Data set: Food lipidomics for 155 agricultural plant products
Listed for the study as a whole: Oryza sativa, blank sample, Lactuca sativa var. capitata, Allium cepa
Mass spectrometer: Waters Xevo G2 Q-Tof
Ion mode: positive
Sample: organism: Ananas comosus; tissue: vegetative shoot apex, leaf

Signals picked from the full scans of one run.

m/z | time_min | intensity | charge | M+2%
1002.8078 | 1.91 | 1.8e3 | - | -
791.5154 | 1.91 | 1.2e3 | 1 | -
792.0018 | 1.91 | 1.0e3 | - | -
602.4332 | 1.91 | 4.6e2 | - | -
1337.0475 | 1.91 | 3.9e2 | - | -
542.6797 | 1.91 | 3.9e2 | - | -
380.3235 | 1.91 | 3.6e2 | - | -
1002.5580 | 1.91 | 1.8e3 | 2 | -
188.9587 | 1.91 | 1.1e3 | - | -
353.2621 | 1.91 | 7.1e2 | - | -
147.9287 | 1.91 | 6.0e2 | - | -
770.5266 | 1.91 | 4.8e2 | 2 | -
335.2456 | 1.91 | 4.4e2 | - | -
149.0248 | 1.91 | 3.8e2 | - | -
703.4731 | 1.92 | 1.7e3 | - | -
770.0024 | 1.92 | 1.6e3 | 1 | -
454.2889 | 1.92 | 1.2e3 | - | -
480.4539 | 1.92 | 6.4e2 | - | -
835.5429 | 1.92 | 4.5e2 | - | -
1336.0796 | 1.92 | 3.9e2 | - | -
650.9372 | 1.92 | 3.7e2 | - | -
454.2967 | 1.92 | 8.7e2 | - | -
523.3500 | 1.92 | 7.5e2 | - | -
682.4534 | 1.92 | 5.8e2 | - | -
1336.7427 | 1.93 | 6.6e2 | - | -
563.0398 | 1.93 | 4.0e2 | - | -
770.5118 | 1.93 | 8.7e2 | 2 | -
533.6905 | 1.93 | 6.8e2 | - | -
275.2560 | 1.93 | 5.7e2 | - | -
542.6900 | 1.93 | 5.5e2 | - | -
616.4028 | 1.93 | 4.2e2 | - | -
747.9956 | 1.93 | 1.8e3 | - | -
528.0134 | 1.93 | 8.0e2 | - | -
199.1662 | 1.93 | 5.2e2 | - | -
602.4155 | 1.93 | 4.3e2 | - | -
813.5521 | 1.93 | 3.6e2 | 2 | -
281.2484 | 1.93 | 3.5e2 | - | -
813.5216 | 1.94 | 1.1e3 | - | -
791.5273 | 1.94 | 7.8e2 | 2 | -
642.4840 | 1.94 | 4.2e2 | - | -
